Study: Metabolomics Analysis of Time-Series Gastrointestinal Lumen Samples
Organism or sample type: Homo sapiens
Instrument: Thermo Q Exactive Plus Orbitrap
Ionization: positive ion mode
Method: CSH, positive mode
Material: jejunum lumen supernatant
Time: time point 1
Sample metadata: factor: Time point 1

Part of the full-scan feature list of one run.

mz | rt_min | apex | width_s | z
750.7958 | 11.28 | 9.7e4 | 3 | -
217.0985 | 11.28 | 9.4e4 | 9 | -
414.8698 | 11.28 | 9.0e4 | 7 | -
142.0043 | 11.29 | 4.1e5 | 18 | -
237.0765 | 11.29 | 2.0e5 | 10 | -
196.1787 | 11.29 | 1.1e5 | 13 | -
448.3520 | 11.29 | 1.0e5 | 5 | -
198.2364 | 11.29 | 9.8e4 | 14 | -
258.1506 | 11.30 | 2.1e5 | 15 | -
187.1269 | 11.30 | 1.1e5 | 5 | -
199.1815 | 11.30 | 7.9e4 | 33 | -
804.5492 | 11.31 | 1.8e5 | 15 | -
252.0466 | 11.31 | 1.8e5 | 17 | -
159.0271 | 11.31 | 1.5e5 | 20 | -
156.1389 | 11.31 | 1.1e5 | 5 | -
196.1596 | 11.32 | 1.6e5 | 21 | -
158.0199 | 11.32 | 1.4e5 | 19 | -
214.0553 | 11.32 | 1.1e5 | 4 | -
213.1918 | 11.32 | 9.9e4 | 15 | -
297.2913 | 11.33 | 2.2e5 | 50 | -
449.1555 | 11.33 | 1.1e5 | 6 | -
279.2330 | 11.33 | 1.0e5 | 4 | -
130.1623 | 11.34 | 1.7e5 | 4 | -
802.8135 | 11.34 | 1.0e5 | 6 | -
239.1494 | 11.34 | 9.7e4 | 15 | -
352.2472 | 11.34 | 1.6e5 | 12 | -
626.3507 | 11.34 | 1.5e5 | 6 | -
198.9574 | 11.34 | 1.0e5 | 17 | -
214.1299 | 11.34 | 7.7e4 | 3 | -
776.8153 | 11.35 | 1.0e5 | 5 | -
157.9913 | 11.35 | 9.2e4 | 22 | -
284.2784 | 11.35 | 8.9e4 | 2 | -
548.8300 | 11.35 | 8.3e4 | 10 | -
214.0679 | 11.36 | 1.9e5 | 13 | -
217.0987 | 11.36 | 9.9e4 | 4 | -
359.3282 | 11.36 | 7.9e4 | 32 | -
312.2547 | 11.37 | 1.1e5 | 4 | -
360.3250 | 11.37 | 9.3e4 | 6 | -
488.9570 | 11.37 | 9.3e4 | 4 | -
718.8537 | 11.38 | 1.2e5 | 4 | -
121.0288 | 11.38 | 9.5e4 | 13 | -
532.8592 | 11.38 | 9.1e4 | 4 | -
634.8781 | 11.38 | 9.0e4 | 2 | -
852.8036 | 11.38 | 8.5e4 | 7 | -
214.1129 | 11.40 | 2.1e5 | 14 | -
332.2209 | 11.40 | 1.0e5 | 4 | -
896.8171 | 11.41 | 9.8e4 | 4 | -
158.0354 | 11.42 | 1.3e5 | 5 | -
278.8942 | 11.43 | 1.0e5 | 10 | -
750.7960 | 11.43 | 9.8e4 | 6 | -
158.0630 | 11.44 | 1.0e5 | 10 | -
233.1233 | 11.44 | 8.9e4 | 8 | -
214.1242 | 11.45 | 1.2e5 | 6 | -
214.0364 | 11.46 | 4.6e5 | 4 | -
1434.2943 | 11.46 | 3.6e5 | 5 | 1
343.3330 | 11.46 | 1.8e5 | 9 | -
506.4221 | 11.46 | 1.1e5 | 5 | -
600.8471 | 11.46 | 1.1e5 | 6 | -
415.3908 | 11.46 | 9.1e4 | 10 | -
243.9424 | 11.47 | 1.3e5 | 4 | -
196.1195 | 11.47 | 1.1e5 | 13 | -
481.4003 | 11.47 | 1.4e5 | 2 | -
144.1752 | 11.48 | 2.6e5 | 120 | -
164.1368 | 11.48 | 1.5e5 | 3 | -
694.8347 | 11.48 | 1.0e5 | 13 | -
158.0646 | 11.48 | 1.0e5 | 3 | -
130.1644 | 11.48 | 7.7e4 | 2 | -
214.1161 | 11.49 | 1.5e5 | 3 | -
760.8248 | 11.49 | 1.3e5 | 4 | -
750.7146 | 11.49 | 2.7e5 | 5 | 1
556.8621 | 11.49 | 2.4e5 | 39 | -
566.8905 | 11.49 | 1.8e5 | 18 | -
1428.3321 | 11.49 | 1.7e5 | 3 | -
734.8254 | 11.49 | 1.4e5 | 4 | -
260.0948 | 11.49 | 8.3e4 | 6 | -
217.0984 | 11.49 | 7.9e4 | 4 | -
422.8833 | 11.50 | 2.2e5 | 19 | -
692.8369 | 11.50 | 2.1e5 | 17 | -
1117.9171 | 11.50 | 2.0e5 | 7 | 1
284.9112 | 11.50 | 1.7e5 | 2 | -
534.8743 | 11.50 | 1.6e5 | 4 | -
196.1811 | 11.50 | 1.5e5 | 5 | -
548.4692 | 11.50 | 1.3e5 | 3 | -
161.0074 | 11.50 | 1.3e5 | 3 | -
214.0571 | 11.50 | 1.2e5 | 5 | -
344.8671 | 11.50 | 1.1e5 | 2 | -
488.8741 | 11.51 | 4.9e5 | 133 | -
743.6130 | 11.51 | 4.6e5 | 7 | 1
198.1775 | 11.51 | 2.9e5 | 51 | -
676.8664 | 11.51 | 2.5e5 | 40 | -
702.8658 | 11.51 | 1.7e5 | 7 | -
178.1345 | 11.51 | 1.5e5 | 14 | -
177.0221 | 11.51 | 1.3e5 | 5 | -
158.0354 | 11.51 | 1.3e5 | 3 | -
415.3909 | 11.51 | 9.8e4 | 3 | -
223.2175 | 11.52 | 9.7e4 | 10 | -
281.2599 | 11.52 | 8.9e4 | 3 | -
776.8134 | 11.53 | 8.5e4 | 14 | -
321.2608 | 11.53 | 1.8e5 | 10 | -
302.1416 | 11.53 | 1.4e5 | 5 | -
414.8693 | 11.53 | 9.9e4 | 4 | -
186.0541 | 11.53 | 7.4e4 | 8 | -
401.3751 | 11.55 | 1.2e5 | 8 | -
217.1055 | 11.55 | 2.5e5 | 17 | -
600.8477 | 11.55 | 1.1e5 | 3 | -
412.8546 | 11.55 | 1.1e5 | 6 | -
558.8590 | 11.55 | 1.1e5 | 2 | -
524.8451 | 11.55 | 1.0e5 | 5 | -
490.8712 | 11.56 | 1.7e5 | 8 | -
682.8084 | 11.56 | 1.3e5 | 5 | -
183.1944 | 11.57 | 1.3e5 | 2 | -
158.0355 | 11.58 | 1.4e5 | 7 | -
332.2208 | 11.58 | 1.0e5 | 11 | -
228.1970 | 11.58 | 9.6e4 | 3 | -
598.8502 | 11.58 | 3.3e5 | 40 | -
478.8452 | 11.58 | 1.5e5 | 23 | -
319.2450 | 11.58 | 9.7e4 | 18 | -
252.0466 | 11.59 | 2.0e5 | 13 | -
469.3306 | 11.59 | 1.7e5 | 8 | -
158.0640 | 11.59 | 9.8e4 | 15 | -
802.8140 | 11.59 | 9.7e4 | 13 | -
334.2364 | 11.60 | 1.9e5 | 14 | -
304.2622 | 11.60 | 1.7e5 | 12 | -
372.0476 | 11.60 | 1.1e5 | 2 | -
350.2316 | 11.60 | 9.4e4 | 12 | -
447.9053 | 11.61 | 1.2e5 | 3 | -
173.0791 | 11.61 | 2.1e5 | 12 | -
196.1813 | 11.61 | 1.6e5 | 6 | -
360.3250 | 11.61 | 1.0e5 | 14 | -
220.1683 | 11.61 | 7.9e4 | 26 | -
546.8330 | 11.62 | 1.5e5 | 3 | -
180.1601 | 11.62 | 1.2e5 | 4 | -
626.3508 | 11.62 | 1.1e5 | 10 | -
466.3814 | 11.62 | 1.0e5 | 28 | -
217.0988 | 11.63 | 9.2e4 | 7 | -
430.2451 | 11.64 | 3.5e5 | 11 | -
366.3745 | 11.64 | 1.3e5 | 6 | -
634.8782 | 11.64 | 1.2e5 | 6 | -
803.5463 | 11.65 | 3.9e5 | 12 | 1
449.3389 | 11.65 | 3.1e5 | 18 | -
744.8539 | 11.65 | 1.8e5 | 28 | -
284.2785 | 11.65 | 1.4e5 | 1 | -
285.2908 | 11.65 | 1.0e5 | 11 | -
558.8595 | 11.65 | 1.0e5 | 3 | -
481.2554 | 11.65 | 9.7e4 | 15 | -
372.3208 | 11.66 | 1.1e5 | 2 | -
336.2519 | 11.66 | 3.9e5 | 18 | -
239.2254 | 11.66 | 3.3e5 | 158 | -
131.1657 | 11.66 | 7.4e4 | 13 | -
294.9400 | 11.67 | 4.4e5 | 164 | -
352.2472 | 11.67 | 1.6e5 | 12 | -
140.1269 | 11.67 | 1.1e5 | 4 | -
844.8027 | 11.67 | 1.1e5 | 5 | -
122.0969 | 11.68 | 1.0e5 | 6 | -
214.1190 | 11.69 | 1.2e5 | 1 | -
227.2074 | 11.69 | 2.0e5 | 4 | -
167.1549 | 11.69 | 1.8e5 | 13 | -
214.0646 | 11.69 | 1.6e5 | 5 | -
132.1388 | 11.69 | 9.5e4 | 11 | -
786.8419 | 11.70 | 1.6e5 | 2 | -
241.2230 | 11.70 | 1.3e5 | 12 | -
170.1181 | 11.70 | 1.3e5 | 5 | -
214.1508 | 11.71 | 4.8e5 | 3 | -
614.8214 | 11.71 | 1.1e5 | 7 | -
196.1807 | 11.72 | 1.6e5 | 3 | -
142.1595 | 11.72 | 1.5e5 | 3 | -
186.2224 | 11.72 | 2.1e5 | 42 | -
180.1026 | 11.72 | 1.6e5 | 5 | -
750.7968 | 11.72 | 1.1e5 | 6 | -
548.4694 | 11.73 | 1.5e5 | 6 | -
588.8215 | 11.73 | 1.3e5 | 3 | -
141.1392 | 11.73 | 1.1e5 | 5 | -
157.0841 | 11.73 | 1.0e5 | 3 | -
161.0075 | 11.73 | 1.0e5 | 3 | -
198.1351 | 11.73 | 9.6e4 | 9 | -
196.1203 | 11.73 | 9.6e4 | 5 | -
158.0199 | 11.74 | 1.3e5 | 7 | -
214.1095 | 11.74 | 4.2e5 | 5 | -
422.3277 | 11.74 | 1.3e5 | 6 | -
213.1918 | 11.74 | 1.1e5 | 6 | -
450.3428 | 11.74 | 1.1e5 | 3 | -
344.8671 | 11.74 | 8.2e4 | 14 | -
1119.9327 | 11.75 | 1.9e5 | 4 | 1
354.8960 | 11.76 | 1.6e5 | 7 | -
462.8749 | 11.76 | 1.1e5 | 3 | -
315.2112 | 11.77 | 2.3e5 | 54 | -
186.0541 | 11.77 | 8.0e4 | 11 | -
450.3591 | 11.77 | 2.6e5 | 38 | -
158.0353 | 11.77 | 1.5e5 | 10 | -
198.9574 | 11.77 | 1.2e5 | 3 | -
199.1833 | 11.77 | 9.5e4 | 26 | -
196.1219 | 11.77 | 9.4e4 | 3 | -
218.9206 | 11.78 | 2.8e5 | 216 | -
214.0678 | 11.78 | 2.5e5 | 16 | -
256.0472 | 11.78 | 1.3e5 | 3 | -
140.9976 | 11.78 | 1.3e5 | 11 | -
458.4221 | 11.78 | 1.2e5 | 4 | -
397.3802 | 11.80 | 4.4e5 | 3 | -
210.0588 | 11.80 | 1.8e5 | 3 | -
384.3680 | 11.80 | 1.7e5 | 2 | -
263.2381 | 11.80 | 7.7e4 | 10 | -
350.2551 | 11.82 | 2.4e5 | 4 | -
738.7116 | 11.82 | 1.3e5 | 9 | -
197.1682 | 11.82 | 1.2e5 | 41 | -
268.2280 | 11.82 | 1.1e5 | 4 | -
159.5883 | 11.82 | 7.4e4 | 3 | -
159.1531 | 11.83 | 3.6e5 | 4 | -
725.0512 | 11.83 | 3.1e5 | 3 | 1
163.1486 | 11.83 | 2.4e5 | 3 | -
357.8472 | 11.83 | 1.7e5 | 4 | -
236.1683 | 11.84 | 4.7e5 | 5 | -
181.4272 | 11.84 | 4.0e5 | 5 | -
358.0846 | 11.84 | 3.5e5 | 4 | -
285.2586 | 11.84 | 3.3e5 | 4 | -
245.2273 | 11.84 | 3.2e5 | 4 | -
357.8344 | 11.84 | 3.0e5 | 3 | 2
746.6327 | 11.84 | 2.4e5 | 8 | -
299.2742 | 11.84 | 1.4e5 | 3 | -
766.7461 | 11.84 | 1.2e5 | 3 | -
131.0859 | 11.84 | 4.4e5 | 3 | -
205.1958 | 11.84 | 4.2e5 | 4 | -
201.1643 | 11.84 | 4.2e5 | 3 | -
725.6271 | 11.84 | 4.0e5 | 4 | -
159.1173 | 11.84 | 4.0e5 | 3 | -
145.1016 | 11.84 | 3.9e5 | 3 | -
313.2899 | 11.84 | 3.9e5 | 4 | -
261.2587 | 11.84 | 3.2e5 | 3 | -
159.0415 | 11.84 | 3.2e5 | 4 | -
128.0624 | 11.84 | 3.0e5 | 3 | -
271.2430 | 11.84 | 2.9e5 | 3 | -
129.0702 | 11.84 | 2.8e5 | 2 | -
193.1958 | 11.84 | 2.7e5 | 3 | -
187.1487 | 11.84 | 2.6e5 | 3 | -
121.1016 | 11.84 | 1.5e5 | 3 | -
173.1331 | 11.84 | 1.2e5 | 3 | -
750.7143 | 11.85 | 2.7e5 | 4 | -
367.3373 | 11.85 | 1.1e5 | 2 | -
725.0669 | 11.86 | 2.7e5 | 2 | -
737.6978 | 11.86 | 2.3e5 | 5 | -
278.2489 | 11.86 | 1.1e5 | 6 | -
371.3170 | 11.86 | 4.8e5 | 6 | -
708.6755 | 11.86 | 4.4e5 | 4 | -
298.2751 | 11.86 | 3.3e5 | 7 | -
160.0149 | 11.86 | 2.7e5 | 4 | -
241.1957 | 11.86 | 1.5e5 | 3 | -
159.6998 | 11.86 | 1.2e5 | 5 | -
177.1642 | 11.86 | 8.6e4 | 3 | -
745.6283 | 11.87 | 3.6e5 | 4 | -
304.1755 | 11.87 | 3.5e5 | 3 | -
214.1095 | 11.88 | 2.9e5 | 5 | -
151.0970 | 11.89 | 1.9e5 | 4 | -
288.9231 | 11.90 | 2.3e5 | 11 | -
676.8661 | 11.91 | 1.8e5 | 3 | -
744.8541 | 11.91 | 1.2e5 | 6 | -
430.2449 | 11.91 | 1.2e5 | 4 | -
130.1619 | 11.92 | 1.9e5 | 9 | -
702.8658 | 11.92 | 1.1e5 | 8 | -
226.9460 | 11.92 | 7.3e4 | 6 | -
608.8789 | 11.92 | 3.7e5 | 16 | -
214.1129 | 11.92 | 2.0e5 | 3 | -
743.6695 | 11.92 | 1.6e5 | 3 | -
803.5457 | 11.92 | 1.4e5 | 3 | -
196.1198 | 11.92 | 1.1e5 | 2 | -
356.9105 | 11.93 | 9.5e4 | 8 | -
199.1836 | 11.93 | 8.4e4 | 8 | -
279.2333 | 11.94 | 1.0e5 | 4 | -
198.2370 | 11.94 | 7.9e4 | 24 | -
214.1162 | 11.95 | 1.5e5 | 7 | -
732.6730 | 11.95 | 1.4e5 | 2 | -
786.8421 | 11.95 | 1.2e5 | 2 | -
180.1603 | 11.97 | 1.3e5 | 3 | -
215.0363 | 11.97 | 7.8e4 | 17 | -
341.3176 | 11.98 | 1.2e5 | 7 | -
164.1369 | 11.98 | 1.1e5 | 4 | -
198.1775 | 11.99 | 3.0e5 | 11 | -
187.0582 | 11.99 | 2.1e5 | 24 | -
318.2417 | 11.99 | 3.2e5 | 14 | -
530.8623 | 11.99 | 2.7e5 | 14 | -
352.2474 | 11.99 | 2.0e5 | 3 | -
217.1057 | 11.99 | 1.8e5 | 4 | -
214.0678 | 11.99 | 1.7e5 | 8 | -
469.3305 | 11.99 | 1.4e5 | 3 | -
198.9574 | 11.99 | 1.3e5 | 12 | -
215.1513 | 11.99 | 1.0e5 | 26 | -
214.0298 | 12.00 | 5.0e5 | 6 | -
304.2622 | 12.00 | 2.5e5 | 3 | -
214.0645 | 12.00 | 1.9e5 | 8 | -
692.8370 | 12.00 | 1.6e5 | 9 | -
258.1508 | 12.00 | 1.4e5 | 9 | -
284.9944 | 12.00 | 1.1e5 | 3 | -
173.0791 | 12.00 | 1.0e5 | 10 | -
449.3390 | 12.01 | 3.9e5 | 11 | 1
336.2520 | 12.01 | 3.8e5 | 27 | -
429.2416 | 12.01 | 3.6e5 | 15 | -
354.8958 | 12.01 | 2.3e5 | 6 | -
803.5458 | 12.01 | 1.9e5 | 3 | 1
391.2562 | 12.01 | 1.5e5 | 11 | -
666.8382 | 12.01 | 1.4e5 | 3 | -
624.8501 | 12.01 | 1.3e5 | 2 | -
208.8920 | 12.01 | 1.1e5 | 7 | -
209.0814 | 12.01 | 1.1e5 | 2 | -
360.3248 | 12.01 | 1.1e5 | 7 | -
186.0541 | 12.01 | 7.5e4 | 9 | -
556.8620 | 12.01 | 2.6e5 | 15 | -
252.0467 | 12.01 | 1.4e5 | 6 | -
682.8090 | 12.01 | 1.2e5 | 3 | -
196.2197 | 12.02 | 1.1e5 | 4 | -
196.2204 | 12.03 | 7.8e4 | 20 | -
130.1653 | 12.04 | 1.2e5 | 3 | -
170.0276 | 12.04 | 1.1e5 | 17 | -
214.1433 | 12.04 | 2.7e5 | 3 | -
757.6865 | 12.04 | 2.5e5 | 2 | 1
196.1811 | 12.04 | 1.7e5 | 16 | -
214.9533 | 12.04 | 1.2e5 | 3 | -
213.2328 | 12.04 | 1.2e5 | 4 | -
160.0316 | 12.04 | 1.1e5 | 11 | -
752.7308 | 12.05 | 2.9e5 | 3 | -
753.7348 | 12.05 | 2.5e5 | 1 | -
257.1691 | 12.05 | 1.4e5 | 5 | -
228.1970 | 12.05 | 1.3e5 | 28 | -
381.2992 | 12.05 | 1.1e5 | 2 | -
214.0542 | 12.05 | 9.1e4 | 3 | -
450.3592 | 12.06 | 4.2e5 | 47 | -
142.9967 | 12.06 | 3.1e5 | 21 | -
422.3278 | 12.06 | 2.1e5 | 4 | -
447.9051 | 12.06 | 1.5e5 | 2 | -
588.8211 | 12.06 | 1.3e5 | 4 | -
197.1682 | 12.06 | 1.1e5 | 26 | -
301.1491 | 12.08 | 1.1e5 | 3 | -
481.4001 | 12.09 | 1.8e5 | 5 | -
156.1389 | 12.09 | 1.2e5 | 9 | -
217.0983 | 12.09 | 1.1e5 | 7 | -
290.2697 | 12.09 | 1.1e5 | 4 | -
436.3274 | 12.10 | 3.4e5 | 26 | -
366.3743 | 12.10 | 2.6e5 | 4 | -
422.8836 | 12.10 | 2.3e5 | 15 | -
760.8281 | 12.10 | 2.2e5 | 4 | 1
178.1345 | 12.10 | 1.5e5 | 12 | -
371.3645 | 12.10 | 1.2e5 | 4 | -
764.5767 | 12.10 | 1.2e5 | 5 | -
157.9905 | 12.10 | 1.0e5 | 4 | -
214.1443 | 12.10 | 4.9e5 | 3 | -
209.2020 | 12.10 | 2.9e5 | 49 | -
415.3908 | 12.10 | 1.9e5 | 19 | -
334.2364 | 12.10 | 1.8e5 | 3 | -
501.4101 | 12.10 | 1.7e5 | 3 | -
196.1596 | 12.10 | 1.7e5 | 3 | -
391.2561 | 12.10 | 1.6e5 | 4 | -
379.9179 | 12.10 | 1.1e5 | 6 | -
750.5605 | 12.11 | 1.3e5 | 5 | -
198.1775 | 12.12 | 2.6e5 | 14 | -
130.1322 | 12.12 | 1.1e5 | 7 | -
196.1218 | 12.12 | 8.9e4 | 13 | -
180.1026 | 12.13 | 2.0e5 | 2 | -
215.1058 | 12.13 | 1.6e5 | 6 | -
199.1828 | 12.13 | 9.0e4 | 7 | -
214.0678 | 12.13 | 2.4e5 | 9 | -
170.1181 | 12.13 | 1.7e5 | 8 | -
284.2785 | 12.13 | 1.1e5 | 18 | -
214.1163 | 12.14 | 1.7e5 | 10 | -
214.1094 | 12.15 | 3.5e5 | 13 | -
549.4731 | 12.15 | 1.3e5 | 5 | -
130.1642 | 12.15 | 1.2e5 | 5 | -
506.4219 | 12.16 | 1.4e5 | 3 | -
437.8764 | 12.16 | 1.1e5 | 9 | -
199.1829 | 12.16 | 9.7e4 | 6 | -
684.8052 | 12.16 | 7.2e4 | 8 | -
458.4219 | 12.16 | 1.7e5 | 5 | -
214.0611 | 12.16 | 1.6e5 | 7 | -
394.2947 | 12.16 | 1.6e5 | 4 | -
487.3944 | 12.16 | 1.3e5 | 9 | -
122.0968 | 12.16 | 1.3e5 | 7 | -
284.2960 | 12.16 | 1.3e5 | 3 | -
481.2552 | 12.16 | 1.3e5 | 3 | -
535.4572 | 12.16 | 1.3e5 | 5 | -
666.8374 | 12.16 | 1.1e5 | 4 | -
213.2287 | 12.17 | 2.3e5 | 3 | -
237.0766 | 12.17 | 2.3e5 | 22 | -
285.2911 | 12.17 | 1.8e5 | 5 | -
448.3517 | 12.17 | 1.7e5 | 5 | -
158.0353 | 12.17 | 1.5e5 | 4 | -
252.2330 | 12.17 | 1.5e5 | 10 | -
451.3628 | 12.17 | 1.4e5 | 8 | -
372.3208 | 12.17 | 1.3e5 | 11 | -
391.3155 | 12.18 | 1.9e5 | 3 | -
196.1809 | 12.18 | 1.7e5 | 7 | -
357.3488 | 12.18 | 1.2e5 | 8 | -
214.0538 | 12.18 | 9.6e4 | 4 | -
257.1691 | 12.19 | 2.0e5 | 5 | -
468.8164 | 12.19 | 1.2e5 | 17 | -
274.8821 | 12.19 | 1.1e5 | 18 | -
400.3993 | 12.19 | 8.6e4 | 22 | -
259.1483 | 12.20 | 3.5e5 | 43 | -
359.3280 | 12.20 | 1.4e5 | 4 | -
242.1773 | 12.20 | 1.4e5 | 4 | -
121.0288 | 12.21 | 1.5e5 | 5 | -
196.1597 | 12.21 | 1.5e5 | 7 | -
280.1635 | 12.21 | 1.5e5 | 24 | -
388.3432 | 12.21 | 1.0e5 | 2 | -
297.2631 | 12.22 | 2.8e5 | 34 | -
